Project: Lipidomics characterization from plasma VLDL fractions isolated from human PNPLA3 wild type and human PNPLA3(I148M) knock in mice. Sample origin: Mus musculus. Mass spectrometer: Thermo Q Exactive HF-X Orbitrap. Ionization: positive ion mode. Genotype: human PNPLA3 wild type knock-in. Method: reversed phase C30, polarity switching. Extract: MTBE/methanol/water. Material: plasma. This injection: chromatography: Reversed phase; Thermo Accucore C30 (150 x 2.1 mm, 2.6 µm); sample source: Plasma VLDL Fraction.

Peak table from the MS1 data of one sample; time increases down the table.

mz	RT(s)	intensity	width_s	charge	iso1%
201.1711	1530	3.2e5	22	-	-
321.1781	1530	2.3e5	8	-	-
266.2420	1530	1.7e5	13	-	-
336.2587	1530	1.2e5	14	-	-
314.1526	1531	3.9e5	14	-	-
435.2213	1531	1.5e5	11	-	-
401.3022	1531	1.5e5	19	-	-
305.2335	1531	1.4e5	16	-	-
231.1815	1532	1.7e5	9	-	-
270.1923	1532	1.3e5	14	-	-
230.1612	1532	2.1e5	19	-	-
268.2212	1532	1.8e5	8	-	-
257.0703	1532	1.4e5	14	-	-
220.1193	1532	1.3e5	12	-	-
353.2042	1532	1.1e5	14	-	-
275.1613	1533	4.1e5	21	-	-
259.1875	1533	3.2e5	13	-	-
272.1833	1533	1.8e5	12	-	-
312.1777	1533	1.2e5	19	-	-
349.1729	1533	1.2e5	9	-	-
288.1779	1534	4.2e5	18	-	-
217.1659	1534	2.2e5	24	-	-
214.1663	1534	2.1e5	16	-	-
260.1835	1534	1.7e5	12	-	-
228.1649	1534	1.4e5	21	-	-
208.1444	1534	1.3e5	17	-	-
291.1121	1534	1.1e5	27	-	-
415.3031	1534	1.0e5	9	-	-
301.1978	1535	2.3e5	24	-	-
316.1508	1535	2.3e5	16	-	-
360.1579	1535	2.1e5	13	-	-
383.2514	1535	1.9e5	12	-	-
241.1772	1535	1.6e5	19	-	-
208.1555	1535	1.3e5	18	-	-
220.9347	1535	1.1e5	34	-	-
326.1932	1535	1.1e5	16	-	-
225.2324	1536	1.7e5	10	-	-
328.2091	1536	1.2e5	10	-	-
278.1974	1536	1.1e5	12	-	-
246.1695	1536	1.0e5	15	-	-
359.2151	1537	2.2e5	13	-	-
385.2308	1537	1.0e5	12	-	-
291.1772	1538	1.0e5	36	-	-
294.1671	1539	3.3e5	17	-	-
302.1932	1539	2.8e5	16	-	-
246.1754	1539	2.7e5	15	-	-
314.1929	1539	2.2e5	13	-	-
248.1616	1539	1.6e5	18	-	-
223.1306	1539	1.2e5	22	-	-
231.0935	1539	1.0e5	4	-	-
237.1459	1539	1.0e5	16	-	-
285.2032	1540	2.1e5	30	-	-
261.1669	1540	1.3e5	10	-	-
296.1830	1540	1.3e5	24	-	-
274.1656	1541	1.5e5	16	-	-
323.9315	1541	1.4e5	36	-	-
212.1199	1542	4.7e5	22	-	-
316.0016	1542	2.2e5	25	-	-
399.2444	1542	1.8e5	15	-	-
252.2264	1542	1.4e5	21	-	-
221.1510	1542	1.1e5	17	-	-
241.1226	1542	1.1e5	13	-	-
242.1612	1543	3.6e5	41	-	-
294.1109	1543	2.6e5	21	-	-
212.1138	1543	1.3e5	22	-	-
376.1640	1543	1.2e5	19	-	-
204.0552	1543	1.1e5	21	-	-
308.1267	1543	1.0e5	12	-	-
256.0867	1544	4.5e5	4	-	-
201.0083	1544	2.9e5	5	-	-
224.0117	1544	2.7e5	4	-	-
223.9885	1544	1.5e5	27	-	-
214.0499	1544	1.2e5	15	-	-
373.9628	1544	1.0e5	14	-	-
227.0904	1545	4.0e5	21	-	-
250.1037	1545	1.4e5	21	-	-
351.1284	1546	3.7e5	23	-	-
353.1238	1546	1.5e5	22	-	-
296.1092	1546	1.3e5	22	-	-
218.0714	1548	4.3e5	18	-	-
248.1057	1548	3.0e5	20	-	-
247.0497	1548	2.3e5	27	-	-
220.0696	1548	1.7e5	20	-	-
245.0810	1548	1.0e5	29	-	-
296.9706	1549	2.6e5	25	-	-
225.0551	1549	1.0e5	28	-	-
224.0679	1555	1.4e5	41	-	-
226.0499	1556	1.1e5	37	-	-
225.0655	1558	3.0e5	38	-	-
379.0138	1560	3.9e5	5	-	-
256.0868	1560	1.3e5	8	-	-
223.0149	1570	1.3e5	25	-	-
417.1756	1588	2.0e5	57	-	-
371.1699	1596	1.1e5	60	-	-
